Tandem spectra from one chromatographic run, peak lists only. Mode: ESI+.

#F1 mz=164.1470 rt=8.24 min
105.0726[21.12], 118.0711[19.25], 120.0789[18.63], 121.0830[18.63], 134.0977[53.71], 135.1048[100.00], 136.1048[18.95], 148.1126[25.78], 149.1184[23.29], 152.1027[18.95]

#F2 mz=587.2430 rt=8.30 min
301.2066[51.05], 361.1594[38.18], 362.2343[29.56], 423.2772[32.25], 455.2383[29.56], 527.2086[29.56], 528.1972[46.77], 543.2379[100.00], 544.2415[42.98], 585.4088[31.18]

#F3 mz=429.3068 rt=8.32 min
113.0608[18.33], 158.9685[18.33], 163.1144[19.20], 184.0657[18.91], 249.2253[17.48], 259.1592[18.63], 389.2950[25.22], 411.2858[100.00], 412.2884[36.11], 427.3428[30.37]

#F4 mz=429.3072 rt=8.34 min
107.9606[20.07], 158.9627[22.69], 169.0207[22.03], 255.0908[22.36], 260.9053[20.07], 262.9022[17.76], 315.0885[20.73], 411.2887[100.00], 427.3441[50.98], 429.3055[27.64]

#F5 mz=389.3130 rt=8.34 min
105.0694[23.32], 109.0667[18.30], 123.0816[37.04], 135.1107[24.62], 137.0948[18.74], 149.0990[19.82], 165.1306[22.88], 177.1291[28.54], 179.1429[100.00], 180.1442[44.24]

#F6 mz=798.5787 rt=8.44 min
104.1077[14.40], 184.0719[100.00], 185.0760[9.64], 211.1492[12.89], 285.2230[13.82], 331.2253[28.47], 332.2314[10.69], 359.2534[17.65], 367.2317[8.13], 780.5532[18.01]

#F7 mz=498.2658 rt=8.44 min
226.9497[34.06], 313.1479[41.41], 341.1790[100.00], 342.1790[29.44], 347.1421[45.70], 359.1853[24.84], 359.2566[34.96], 361.6641[44.78], 362.1516[25.15], 370.1741[21.47]

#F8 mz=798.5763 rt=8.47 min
157.0963[8.73], 161.1289[12.71], 162.1348[8.34], 169.1137[8.47], 184.0738[100.00], 189.1248[13.10], 332.2397[11.30], 359.2590[10.40], 780.5309[13.48], 781.5975[8.47]

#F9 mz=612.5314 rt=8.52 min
144.0986[71.29], 216.0356[68.11], 239.2371[60.64], 277.1218[59.57], 297.2061[100.00], 338.3429[58.50], 424.2429[69.14], 532.3661[60.64], 610.4874[56.39], 610.5464[57.46]

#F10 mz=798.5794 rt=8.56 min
105.0707[10.62], 175.1266[8.85], 184.0734[100.00], 185.0761[20.80], 285.2285[8.70], 333.2517[9.59], 495.2880[12.10], 794.6099[10.47], 796.5258[9.14], 798.5743[14.75]

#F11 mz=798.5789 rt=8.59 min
175.1528[7.53], 184.0735[100.00], 201.1673[7.12], 203.1464[7.43], 215.1450[10.38], 333.2411[27.17], 334.2439[8.34], 359.2580[7.83], 399.2569[7.32], 477.2775[9.05]

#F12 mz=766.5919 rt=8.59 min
104.1058[6.09], 171.1149[6.43], 184.0747[100.00], 185.0752[11.85], 216.9337[8.35], 226.9468[10.61], 268.9641[7.11], 367.1713[5.98], 452.0508[7.34], 764.6094[6.32]

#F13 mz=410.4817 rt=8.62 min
135.0041[78.26], 147.0765[73.91], 150.1284[76.81], 154.9830[72.46], 158.1955[88.41], 180.0672[73.91], 186.2183[78.26], 253.1519[72.46], 263.1631[100.00], 368.1631[72.46]

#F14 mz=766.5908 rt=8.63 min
104.1040[5.93], 114.9266[5.74], 184.0734[100.00], 185.0785[17.52], 226.9442[6.03], 259.1629[5.74], 357.3089[6.12], 359.2564[5.84], 764.5117[5.08], 766.5835[17.14]

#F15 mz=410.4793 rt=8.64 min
135.0067[92.63], 138.9899[91.20], 147.1396[91.20], 150.1297[85.31], 171.1152[100.00], 186.2247[67.66], 234.0291[88.23], 242.2894[83.83], 402.1190[82.34], 405.0536[100.00]

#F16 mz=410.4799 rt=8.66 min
130.0809[72.87], 150.1240[84.28], 154.0953[64.27], 158.1985[65.69], 213.1360[100.00], 269.1312[69.97], 270.3177[72.87], 279.1378[64.27], 332.1791[79.96], 335.1892[79.96]

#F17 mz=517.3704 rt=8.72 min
166.0067[47.94], 175.9516[51.24], 227.1235[47.94], 242.9656[47.11], 457.3550[49.59], 460.4031[47.94], 479.2639[62.79], 485.3412[56.19], 499.3345[49.59], 515.3701[100.00]

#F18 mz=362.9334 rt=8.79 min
90.9793[21.97], 149.0186[36.42], 150.1285[34.68], 158.9649[26.60], 159.9652[34.68], 182.8957[21.97], 197.1365[23.13], 236.1371[28.90], 307.2177[25.44], 361.2490[100.00]

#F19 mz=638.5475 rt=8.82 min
131.0361[100.00], 151.1541[80.79], 175.1470[66.37], 200.9557[67.32], 226.9469[73.07], 227.9530[63.44], 295.9387[55.77], 410.4069[60.56], 437.8886[81.75], 507.3152[56.73]

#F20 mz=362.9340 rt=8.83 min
149.0207[50.00], 158.9633[100.00], 204.9220[26.46], 271.1693[29.41], 293.1721[27.05], 303.1650[32.35], 303.2031[33.54], 352.2939[31.77], 360.3442[28.23], 361.2448[45.89]

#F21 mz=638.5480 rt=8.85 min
113.0989[55.17], 151.1440[100.00], 191.1390[59.50], 193.1639[64.64], 194.1665[57.75], 222.8848[52.60], 228.9510[50.87], 267.2664[70.72], 295.1909[51.72], 458.8848[47.43]

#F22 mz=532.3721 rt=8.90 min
175.1657[98.67], 195.1046[61.36], 219.0977[64.02], 226.9458[59.98], 262.9209[61.36], 294.2007[76.00], 353.2978[57.32], 403.7677[64.02], 408.2791[61.36], 522.8179[100.00]

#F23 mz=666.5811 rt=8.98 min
193.1588[32.31], 195.0998[33.53], 238.1144[35.98], 297.2034[100.00], 298.2093[42.69], 356.2831[32.92], 389.1716[32.92], 397.2427[32.92], 604.4588[39.02], 664.5568[39.02]

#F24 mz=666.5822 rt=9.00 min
226.9536[62.63], 243.9430[45.60], 297.2089[52.20], 329.2526[51.10], 343.1161[36.81], 397.2278[41.21], 398.2292[40.11], 465.2221[59.33], 604.4662[100.00], 605.4567[37.34]

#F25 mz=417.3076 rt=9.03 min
123.1173[10.20], 150.1360[16.39], 325.3049[10.20], 331.1458[11.60], 360.2263[10.40], 361.2506[10.20], 385.2733[100.00], 386.2796[28.81], 387.2962[13.20], 417.3015[59.42]

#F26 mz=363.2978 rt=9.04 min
109.0648[15.86], 123.0805[75.78], 137.0977[9.01], 149.0987[8.59], 161.1337[9.08], 179.1428[100.00], 180.1455[11.94], 275.2006[9.43], 307.2253[17.94], 308.2298[9.29]

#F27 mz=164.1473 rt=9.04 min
93.0737[17.65], 95.0832[18.82], 120.0819[59.72], 121.0853[18.53], 134.0976[97.66], 135.1046[100.00], 136.1072[29.13], 148.1110[22.94], 149.1175[47.95], 149.1694[15.59]

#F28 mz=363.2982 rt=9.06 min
107.0858[43.21], 123.0814[89.16], 124.0830[35.53], 137.0954[56.07], 147.1102[23.69], 167.1471[29.26], 179.1431[100.00], 203.1784[24.04], 307.2165[35.17], 308.2346[28.56]

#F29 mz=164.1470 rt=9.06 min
104.0489[18.26], 120.0782[24.26], 121.0785[17.98], 134.0972[86.38], 135.1035[100.00], 136.1051[15.53], 147.1040[17.71], 148.1117[26.98], 149.1192[30.79], 164.1436[33.52]

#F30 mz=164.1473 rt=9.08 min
91.0533[16.04], 120.0809[42.09], 134.0968[76.61], 135.1042[100.00], 136.1081[13.13], 146.0982[13.81], 147.0861[12.47], 148.1133[28.96], 149.1214[33.62], 164.1441[29.61]

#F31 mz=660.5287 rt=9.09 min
262.2522[55.91], 263.2584[13.85], 280.2675[16.50], 500.4781[60.35], 501.4823[15.66], 502.4854[10.00], 518.4900[100.00], 519.4911[45.90], 603.4626[9.64], 641.5076[16.03]

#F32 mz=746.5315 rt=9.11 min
179.0670[57.58], 200.9521[100.00], 225.9672[52.51], 226.9516[72.73], 294.8668[63.61], 327.1950[56.56], 336.9273[52.51], 337.9336[51.49], 418.3004[65.63], 723.9412[57.58]

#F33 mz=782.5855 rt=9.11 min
129.9851[6.52], 184.0740[100.00], 185.0761[9.28], 243.9499[7.29], 304.9126[6.19], 598.8026[5.75], 715.5641[6.19], 764.5539[20.23], 765.5435[12.49], 782.5835[11.60]

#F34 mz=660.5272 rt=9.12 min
158.9631[22.38], 262.2543[62.70], 280.2590[27.54], 500.4772[57.57], 501.4826[49.71], 518.4906[100.00], 519.4907[31.54], 520.5048[19.12], 598.4579[25.24], 642.5054[13.95]

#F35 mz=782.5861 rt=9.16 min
135.0277[9.06], 183.9826[10.06], 184.0751[100.00], 185.0724[15.60], 195.0610[10.57], 226.9553[10.74], 288.9213[9.56], 512.8660[11.07], 764.5784[10.74], 765.5635[16.11]

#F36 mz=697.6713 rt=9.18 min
158.9673[10.30], 200.9562[10.08], 221.1113[6.83], 226.9575[12.77], 285.9375[6.83], 306.1300[7.28], 360.3223[100.00], 361.3238[44.46], 363.2868[7.39], 614.8182[6.38]

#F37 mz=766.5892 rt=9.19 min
184.0735[100.00], 226.9501[6.31], 353.8741[6.52], 393.2965[52.10], 394.3032[17.00], 395.2935[5.88], 400.1608[6.41], 450.8029[6.31], 558.8433[5.56], 683.3806[5.67]

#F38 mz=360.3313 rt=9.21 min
102.9494[53.71], 104.9704[66.65], 132.9904[77.78], 140.9554[70.36], 151.0807[77.78], 158.9722[100.00], 179.1489[94.43], 242.0541[74.07], 325.1568[87.06], 343.1298[66.65]

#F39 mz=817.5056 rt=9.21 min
128.9547[30.02], 184.0682[33.90], 226.9509[70.04], 313.0242[35.02], 393.2982[100.00], 394.3018[40.02], 394.3376[41.12], 429.3206[28.90], 554.3307[48.91], 815.4996[28.35]

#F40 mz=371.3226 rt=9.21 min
101.0587[81.69], 107.9623[8.56], 111.0426[100.00], 129.0539[70.85], 130.0536[12.96], 147.0642[28.00], 150.0916[11.11], 164.9339[8.56], 216.1089[12.50], 282.2742[11.80]

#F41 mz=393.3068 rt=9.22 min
149.0233[100.00], 150.0309[15.48], 165.0492[13.76], 176.1523[20.06], 184.0764[19.78], 190.9986[15.19], 281.1750[38.11], 282.1821[32.08], 302.8971[12.61], 334.3035[12.89]

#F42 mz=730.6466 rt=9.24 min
226.9518[23.25], 321.8713[12.59], 339.1825[10.31], 353.2681[11.54], 357.1464[10.14], 359.2858[10.31], 389.3182[11.89], 393.2965[100.00], 394.2990[20.46], 395.3096[11.36]

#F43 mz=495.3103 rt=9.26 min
158.9662[77.41], 216.9444[69.37], 226.9508[87.07], 289.1375[72.59], 318.8018[100.00], 323.1767[93.56], 330.9144[96.78], 379.2670[61.27], 382.3000[66.15], 438.5172[79.02]

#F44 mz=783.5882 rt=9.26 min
184.0758[33.57], 226.9525[8.22], 294.9361[7.98], 311.2605[5.18], 393.2964[100.00], 394.2983[18.66], 413.2646[56.15], 414.2698[13.72], 417.2888[7.02], 446.8965[5.34]

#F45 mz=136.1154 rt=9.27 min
93.0757[5.06], 106.0646[20.67], 108.0724[4.72], 110.0656[6.77], 117.0593[5.66], 118.0629[5.15], 120.0804[36.35], 121.0883[100.00], 122.0917[12.01], 134.0959[17.15]

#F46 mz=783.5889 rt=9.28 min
184.0747[60.25], 226.9482[29.64], 304.2153[16.78], 341.3529[17.04], 378.9389[17.04], 393.2976[100.00], 394.2986[30.13], 409.2178[15.55], 413.2714[71.34], 414.2651[24.69]

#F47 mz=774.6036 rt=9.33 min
132.1048[39.87], 226.9530[100.00], 294.9438[63.41], 362.9261[88.88], 393.3013[47.70], 427.2667[36.61], 432.9314[37.92], 438.8500[42.48], 523.4744[42.48], 530.7758[43.79]

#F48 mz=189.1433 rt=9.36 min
133.0826[15.95], 134.0980[100.00], 135.1014[22.79], 149.1198[82.03], 150.1262[15.95], 160.1197[17.66], 172.1175[13.39], 173.1090[13.96], 174.0773[17.66], 174.1246[14.82]

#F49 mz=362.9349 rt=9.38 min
158.9638[100.00], 179.1438[20.13], 191.1442[17.72], 195.1018[19.82], 205.1563[23.13], 226.9551[30.93], 232.0719[17.42], 290.2622[17.72], 333.2539[20.72], 361.2415[30.65]

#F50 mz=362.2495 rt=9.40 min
123.0810[57.37], 135.0798[48.95], 136.0833[27.43], 147.1177[27.01], 149.1305[27.85], 158.9666[37.97], 179.1431[100.00], 180.1461[37.97], 205.1533[41.35], 333.2458[36.31]

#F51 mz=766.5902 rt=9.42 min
150.0732[8.75], 184.0754[100.00], 226.9532[12.55], 270.9929[9.17], 362.9221[9.17], 393.2997[17.35], 394.3012[11.85], 457.8473[9.03], 488.8226[9.45], 766.5878[11.15]

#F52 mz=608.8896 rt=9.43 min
174.9562[19.56], 177.1187[17.94], 200.9540[100.00], 226.9527[17.63], 334.1853[18.59], 336.9222[49.05], 336.9888[19.87], 337.9304[22.44], 404.9126[29.17], 517.2933[18.59]

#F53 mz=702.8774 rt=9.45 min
132.9837[17.11], 200.9521[17.70], 226.9494[100.00], 280.8987[20.65], 362.9242[36.28], 391.8484[17.11], 462.3909[16.52], 477.1467[17.99], 581.7641[16.81], 633.3890[16.22]

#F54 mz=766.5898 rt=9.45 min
184.0740[100.00], 200.9592[17.49], 226.9545[34.40], 294.9360[15.45], 393.2961[20.41], 394.3008[32.37], 397.2759[16.04], 408.9148[15.75], 422.8983[16.91], 763.5526[16.91]

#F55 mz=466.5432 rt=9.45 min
107.9669[63.32], 135.0503[61.11], 151.1518[69.96], 158.9674[100.00], 169.0462[58.85], 207.1263[65.53], 223.0926[64.43], 242.2991[53.32], 294.3178[57.75], 335.1736[68.85]

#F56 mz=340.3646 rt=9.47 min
116.1111[100.00], 159.1126[61.26], 203.0589[74.16], 227.0690[75.77], 250.2466[77.41], 270.3148[53.22], 281.1016[64.51], 298.1423[78.98], 325.1206[90.28], 327.1800[50.00]

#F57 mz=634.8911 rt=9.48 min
44.9354[19.30], 150.1288[29.35], 151.1221[16.58], 158.9633[28.27], 200.9507[25.81], 226.9493[100.00], 260.9299[14.94], 294.9286[21.47], 362.9305[20.92], 370.2693[15.22]

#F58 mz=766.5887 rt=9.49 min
96.9218[9.36], 184.0727[100.00], 185.0737[10.57], 226.9479[15.10], 294.9299[9.82], 362.9284[14.50], 393.2966[9.97], 420.8806[9.22], 430.9137[9.82], 446.8984[10.27]

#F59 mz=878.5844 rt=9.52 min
158.9632[24.40], 184.0734[100.00], 226.9485[19.38], 296.9371[13.29], 336.9212[18.30], 472.8986[28.76], 540.8904[16.13], 541.8297[15.25], 671.8523[13.29], 878.5831[31.81]

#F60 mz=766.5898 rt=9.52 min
73.0132[10.63], 184.0738[100.00], 185.0757[45.21], 216.9168[11.04], 222.1210[11.04], 226.9532[22.91], 382.3095[11.46], 394.3045[15.00], 407.2733[12.50], 497.3073[12.71]

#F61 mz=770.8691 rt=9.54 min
158.9637[14.32], 184.0731[100.00], 185.0721[16.93], 224.9304[14.06], 226.9500[46.88], 362.9278[46.09], 381.3385[15.88], 430.8360[15.88], 430.9094[22.66], 509.2874[14.84]

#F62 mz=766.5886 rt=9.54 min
107.9728[12.17], 158.9626[10.94], 184.0730[100.00], 185.0733[23.63], 226.9518[21.69], 265.9599[10.76], 362.9262[17.64], 393.3045[10.94], 397.1768[10.76], 766.5851[11.46]

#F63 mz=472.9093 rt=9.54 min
129.9829[14.90], 158.9660[23.30], 200.9516[100.00], 201.9549[15.44], 202.9545[15.44], 265.9631[18.15], 294.9729[17.35], 407.2647[17.61], 471.2573[15.17], 471.3390[41.72]

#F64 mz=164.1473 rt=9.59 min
120.0808[19.12], 121.0919[7.67], 134.0986[67.19], 134.9142[8.05], 135.1040[100.00], 136.1065[12.83], 147.1009[7.42], 148.1115[13.96], 149.1189[25.02], 150.1140[8.43]

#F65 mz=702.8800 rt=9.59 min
107.9647[16.47], 158.9627[14.67], 226.9507[100.00], 227.9615[19.46], 294.9358[48.80], 362.9267[32.32], 363.9375[20.96], 421.9154[14.37], 446.9123[17.97], 543.8540[15.27]

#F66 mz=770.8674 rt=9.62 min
150.1381[16.32], 158.9616[23.68], 184.0720[52.39], 200.9549[16.58], 226.9507[100.00], 294.9436[20.00], 362.9255[70.80], 430.9131[21.31], 498.9044[17.63], 768.5954[18.69]

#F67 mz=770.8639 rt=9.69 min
158.9665[20.06], 165.0947[20.68], 184.0716[72.22], 185.0725[17.90], 226.9503[100.00], 362.9213[40.75], 430.8513[22.53], 430.9157[27.47], 767.5980[19.14], 768.6018[19.45]

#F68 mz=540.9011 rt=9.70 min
109.1012[16.15], 137.0565[17.97], 181.0440[16.41], 200.9543[100.00], 211.0958[15.37], 226.9539[23.44], 260.9027[15.88], 271.1169[16.93], 307.1874[15.37], 399.2157[15.88]

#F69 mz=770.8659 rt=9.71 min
184.0716[15.16], 185.0780[10.46], 200.9501[10.28], 226.9536[100.00], 294.9407[22.64], 362.9287[41.82], 430.9183[32.23], 430.9575[10.46], 441.3061[10.63], 454.7984[10.28]

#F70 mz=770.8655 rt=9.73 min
158.9630[14.11], 184.0758[38.28], 200.9503[14.61], 226.9529[100.00], 294.9377[22.41], 362.9287[35.52], 430.9241[35.25], 434.3233[15.11], 496.8765[15.37], 498.9017[17.63]

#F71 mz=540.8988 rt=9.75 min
135.0033[15.34], 154.0550[14.60], 162.9386[16.09], 167.0080[14.36], 199.0267[16.33], 200.9504[100.00], 202.9598[16.83], 226.9530[23.02], 266.9177[14.86], 508.2540[15.10]

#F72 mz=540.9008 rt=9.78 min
121.0538[11.32], 135.0011[19.23], 173.0719[10.68], 200.9509[100.00], 203.0328[11.54], 252.8657[10.89], 275.1599[13.46], 297.1114[12.61], 339.1367[15.38], 393.1672[10.89]

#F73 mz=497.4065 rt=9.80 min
158.9638[100.00], 226.9522[39.53], 295.1472[11.11], 338.8123[13.48], 354.1027[10.57], 413.2606[11.30], 432.3491[12.57], 477.3554[10.57], 494.5557[18.39], 495.5675[18.21]

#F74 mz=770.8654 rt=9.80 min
158.9624[16.99], 184.0737[27.91], 226.9518[100.00], 294.9394[33.01], 296.8866[14.32], 362.9258[45.39], 430.9089[21.61], 498.9041[15.77], 501.1061[15.77], 650.7646[16.02]

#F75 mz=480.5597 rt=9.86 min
138.0621[90.32], 151.1300[82.26], 230.9276[82.26], 242.2746[88.71], 254.2807[93.55], 258.2791[100.00], 417.2150[85.48], 458.8081[90.32], 461.3052[93.55], 478.5394[82.26]

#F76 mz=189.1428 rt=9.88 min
100.9554[20.23], 128.9663[11.43], 134.0966[100.00], 135.1026[10.49], 149.1176[52.64], 150.1212[19.85], 151.1275[12.17], 158.0956[12.55], 173.1084[18.16], 174.1250[12.17]

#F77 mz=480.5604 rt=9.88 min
158.9638[88.46], 192.0315[100.00], 197.0808[75.61], 214.2557[79.47], 226.9619[80.75], 230.9337[82.06], 271.3193[78.20], 277.1393[67.94], 352.1509[67.94], 414.7957[80.75]

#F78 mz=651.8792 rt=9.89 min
107.9709[15.06], 158.9641[17.81], 200.9453[15.61], 226.9501[100.00], 242.9256[14.53], 243.9402[14.25], 353.1450[15.61], 362.9385[15.06], 378.9525[16.99], 432.2627[14.79]

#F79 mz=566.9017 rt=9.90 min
158.9630[69.14], 202.9633[13.05], 216.9207[10.35], 226.9507[100.00], 294.9402[10.14], 352.2332[12.01], 375.1849[14.70], 496.3337[13.45], 524.2442[13.24], 529.4517[10.77]

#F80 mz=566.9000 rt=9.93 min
129.9876[11.18], 158.9641[86.18], 165.0442[11.18], 226.9497[100.00], 235.1321[10.77], 291.2321[11.18], 293.1746[13.01], 294.9355[12.19], 312.3141[10.77], 471.4695[11.18]

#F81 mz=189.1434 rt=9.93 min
100.9542[12.88], 122.9847[12.88], 126.9178[13.95], 134.0978[100.00], 148.1162[19.31], 149.1193[83.25], 150.1212[21.24], 160.1164[10.73], 162.1297[10.94], 174.1156[11.59]

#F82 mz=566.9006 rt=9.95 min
90.9775[18.68], 158.9644[89.11], 226.9515[100.00], 227.9487[10.89], 231.1274[12.45], 245.9500[10.12], 295.1135[10.89], 300.8850[13.62], 371.1560[11.09], 514.8815[10.31]

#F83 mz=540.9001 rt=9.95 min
120.9846[16.42], 136.0051[15.42], 153.0986[15.42], 163.0713[15.42], 200.9533[100.00], 202.0457[14.18], 217.1230[17.41], 226.9483[17.66], 271.1097[14.93], 429.2477[15.17]

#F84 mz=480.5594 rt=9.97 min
107.9687[8.78], 191.0288[7.56], 226.9496[6.34], 242.1195[6.95], 251.1295[6.83], 253.1393[6.46], 282.3173[8.78], 283.0140[6.71], 465.5117[9.88], 480.5530[100.00]

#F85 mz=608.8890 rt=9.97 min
135.0026[13.59], 149.1279[12.65], 158.9620[15.22], 200.9526[100.00], 226.9496[19.43], 249.1089[13.82], 417.3934[13.82], 497.7838[14.05], 530.8301[15.45], 541.3729[12.88]

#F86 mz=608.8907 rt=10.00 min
158.9682[13.18], 200.9519[100.00], 226.9502[14.62], 268.9278[13.18], 270.9944[14.87], 298.9095[15.83], 323.1433[13.43], 336.9279[16.55], 391.1944[13.67], 456.8356[13.90]

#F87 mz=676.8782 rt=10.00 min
200.9521[100.00], 226.9510[33.11], 234.2232[19.68], 292.8845[24.91], 321.1787[19.68], 321.8745[20.65], 336.9289[68.85], 405.9179[23.61], 586.5303[19.68], 611.5064[19.68]

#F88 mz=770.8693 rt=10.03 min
158.9633[20.47], 184.0763[15.99], 226.9507[100.00], 267.9820[11.94], 294.9404[25.81], 362.9207[46.26], 407.2780[12.15], 430.9129[31.57], 482.8359[13.00], 569.2977[12.79]

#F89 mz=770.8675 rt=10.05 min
158.9615[19.23], 226.9521[100.00], 236.9847[15.11], 259.1365[16.76], 294.9400[21.70], 295.9462[18.13], 303.2294[15.38], 362.9248[75.54], 373.1477[15.93], 416.8851[17.31]

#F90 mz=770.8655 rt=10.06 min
158.9607[22.57], 200.9551[15.76], 215.0984[14.39], 226.9518[100.00], 243.9440[16.93], 274.8745[12.84], 294.9400[51.37], 362.9253[52.54], 425.1301[17.13], 430.9195[13.43]

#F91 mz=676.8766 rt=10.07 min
95.0851[21.57], 200.9532[100.00], 226.9513[33.98], 259.9288[19.93], 268.9379[18.62], 336.9245[41.18], 362.9318[18.62], 406.9457[16.66], 585.5101[17.32], 674.5388[18.30]

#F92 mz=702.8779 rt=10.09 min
158.9666[22.08], 159.9680[14.07], 226.9522[100.00], 228.9622[14.50], 293.8604[13.21], 294.9906[14.07], 362.9266[33.11], 430.9070[14.50], 447.9439[12.77], 700.5164[13.42]

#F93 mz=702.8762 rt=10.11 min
226.9496[100.00], 226.9920[12.73], 294.9382[30.40], 311.0074[11.29], 336.9290[11.91], 362.9299[40.87], 430.9181[13.96], 436.8304[13.15], 602.8526[12.52], 699.9628[11.29]

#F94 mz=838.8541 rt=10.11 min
226.9494[100.00], 259.9161[18.35], 294.9434[24.56], 362.9265[29.59], 393.2835[19.82], 416.8453[18.64], 430.9111[44.38], 431.9137[18.35], 498.9009[30.76], 566.8795[32.25]

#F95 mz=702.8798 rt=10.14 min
109.1026[13.29], 132.9881[12.52], 158.9656[20.04], 226.9515[100.00], 227.9578[13.29], 267.1096[11.18], 294.9395[32.57], 336.9280[14.83], 362.9238[34.11], 430.9085[11.94]

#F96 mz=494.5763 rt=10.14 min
135.0501[73.44], 136.9579[78.10], 158.9597[89.08], 164.1068[84.36], 184.8883[78.10], 231.0238[71.90], 256.2992[100.00], 285.8094[78.10], 343.1371[73.44], 408.7775[85.95]

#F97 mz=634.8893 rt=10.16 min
158.9651[36.87], 183.0626[10.79], 200.9550[11.87], 226.9520[100.00], 294.9371[33.64], 362.9333[10.97], 364.9247[11.33], 469.3671[14.39], 631.4409[10.61], 634.8812[11.87]

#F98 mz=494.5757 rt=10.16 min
107.9625[71.20], 112.0115[79.44], 189.0946[67.11], 228.2708[64.38], 240.2837[79.44], 316.7966[75.30], 357.1653[71.20], 370.9830[68.47], 410.7845[79.44], 446.2935[100.00]

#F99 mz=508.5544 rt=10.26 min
158.9896[69.19], 185.8894[82.03], 200.9526[65.38], 225.0880[67.92], 243.1325[89.70], 265.1419[65.38], 371.1620[100.00], 377.2291[70.51], 395.1872[70.51], 443.2408[75.64]

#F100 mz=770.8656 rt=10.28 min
158.9585[15.65], 184.0727[10.97], 184.0948[10.97], 226.9505[100.00], 294.9365[33.33], 362.8568[13.01], 362.9285[36.99], 430.9093[12.60], 625.8953[11.38], 712.6324[11.38]

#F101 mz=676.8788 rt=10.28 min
120.9863[15.26], 200.9516[100.00], 226.9490[32.93], 243.9467[14.28], 308.2536[15.26], 336.9245[36.08], 382.2941[13.56], 405.8370[14.04], 615.5229[15.98], 674.4344[14.04]

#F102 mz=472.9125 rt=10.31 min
197.9718[14.70], 200.9508[100.00], 226.9542[17.59], 266.1541[13.65], 270.9755[14.44], 336.8146[15.49], 336.9290[17.07], 409.3046[13.92], 429.3658[13.92], 471.3286[15.75]

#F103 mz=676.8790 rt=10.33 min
132.9867[16.30], 135.0039[15.31], 184.0680[14.32], 200.9531[100.00], 226.9505[28.64], 243.9403[15.55], 336.9265[35.30], 367.9221[15.81], 404.9143[30.86], 564.1053[13.83]

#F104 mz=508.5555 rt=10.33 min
109.9670[42.44], 128.9501[39.55], 158.9624[89.91], 217.9384[43.88], 226.9493[100.00], 256.2579[43.16], 319.1416[40.27], 329.1884[56.82], 343.2330[45.32], 504.7383[40.99]

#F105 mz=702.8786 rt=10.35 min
113.0922[8.07], 158.9649[15.34], 226.9501[100.00], 228.9501[8.86], 292.9113[7.93], 294.9427[11.38], 362.9296[19.84], 385.2766[8.07], 398.3069[8.86], 430.9139[14.03]

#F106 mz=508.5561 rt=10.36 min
111.1136[74.17], 158.9595[87.08], 192.1522[85.51], 200.9544[88.72], 216.9198[77.44], 238.9060[79.02], 241.0424[100.00], 253.1006[87.08], 254.2861[75.80], 469.3441[85.51]

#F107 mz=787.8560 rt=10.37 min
226.9476[100.00], 294.2275[22.97], 294.9318[41.21], 362.9178[34.13], 393.3064[25.68], 430.9258[36.47], 448.9363[22.97], 515.8759[26.34], 566.8906[29.74], 752.4828[23.65]

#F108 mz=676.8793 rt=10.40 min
97.1003[16.61], 200.9509[100.00], 227.9521[17.24], 268.9409[19.75], 294.9319[20.07], 336.2676[19.12], 336.9279[43.26], 430.9160[17.87], 490.3346[17.55], 644.5806[17.55]

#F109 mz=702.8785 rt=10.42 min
158.9627[20.73], 226.9514[100.00], 294.8883[10.53], 294.9417[34.20], 358.0317[9.54], 362.9290[10.86], 364.2872[9.54], 430.9162[12.99], 569.3817[19.57], 573.4865[8.72]

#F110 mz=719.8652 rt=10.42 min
158.9636[31.93], 226.9514[100.00], 242.9314[51.32], 243.9419[56.25], 310.9197[32.69], 333.9188[23.19], 362.9269[24.33], 378.9149[31.18], 430.9198[23.57], 599.0773[23.57]

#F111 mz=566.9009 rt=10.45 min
138.1298[17.00], 158.9639[100.00], 226.9510[83.69], 228.9567[18.12], 252.8765[12.30], 294.9416[11.86], 391.8405[13.43], 453.3123[11.63], 460.3007[11.86], 565.3074[12.08]

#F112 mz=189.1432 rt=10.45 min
117.0719[10.98], 133.0847[11.94], 134.0961[100.00], 135.1075[11.18], 148.1129[23.51], 149.1205[64.36], 158.0966[14.45], 172.1133[11.94], 174.1110[11.94], 187.1272[10.60]

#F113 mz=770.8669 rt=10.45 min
158.9635[29.88], 200.9549[29.27], 226.9544[100.00], 226.9808[20.73], 228.9731[23.78], 253.0981[23.78], 294.9379[18.30], 362.9277[41.46], 430.9113[46.04], 568.7953[17.99]

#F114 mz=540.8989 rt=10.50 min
129.9947[20.70], 135.0055[12.88], 158.9619[12.37], 197.9734[13.64], 200.9534[100.00], 202.9551[13.13], 226.9518[26.76], 267.0523[12.37], 538.5860[12.88], 539.3853[17.18]

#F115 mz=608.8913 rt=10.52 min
139.0699[11.57], 181.0787[10.67], 200.9526[100.00], 201.0178[10.31], 226.9543[24.41], 311.9177[10.31], 315.2233[10.85], 336.9267[16.82], 358.9552[10.67], 606.3724[10.85]

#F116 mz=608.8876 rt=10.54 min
158.9679[11.26], 200.9538[100.00], 226.9516[16.98], 250.1789[10.88], 268.9631[11.26], 336.9322[17.75], 338.9676[11.64], 508.8493[9.74], 547.3508[9.54], 606.3921[11.26]

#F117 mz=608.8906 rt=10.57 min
97.0966[9.08], 135.0068[9.08], 200.9528[100.00], 200.9838[8.58], 218.9171[10.72], 228.9605[8.75], 265.9704[9.08], 336.9288[14.53], 358.8720[8.91], 362.9135[9.74]

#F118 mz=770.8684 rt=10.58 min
158.9662[25.88], 200.9552[13.37], 206.0540[12.11], 226.9512[100.00], 265.9992[13.99], 294.9401[36.52], 362.9245[43.85], 430.9202[12.73], 456.8324[12.52], 602.8281[11.69]

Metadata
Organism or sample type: Acropora yongei
Acquired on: maXis
Extract: 70% methanol
Material: coral tissue extract
Method: C18 UPLC, positive ESI, maXis Q-TOF
Title: Coral response to environmental and endogenous stimuli
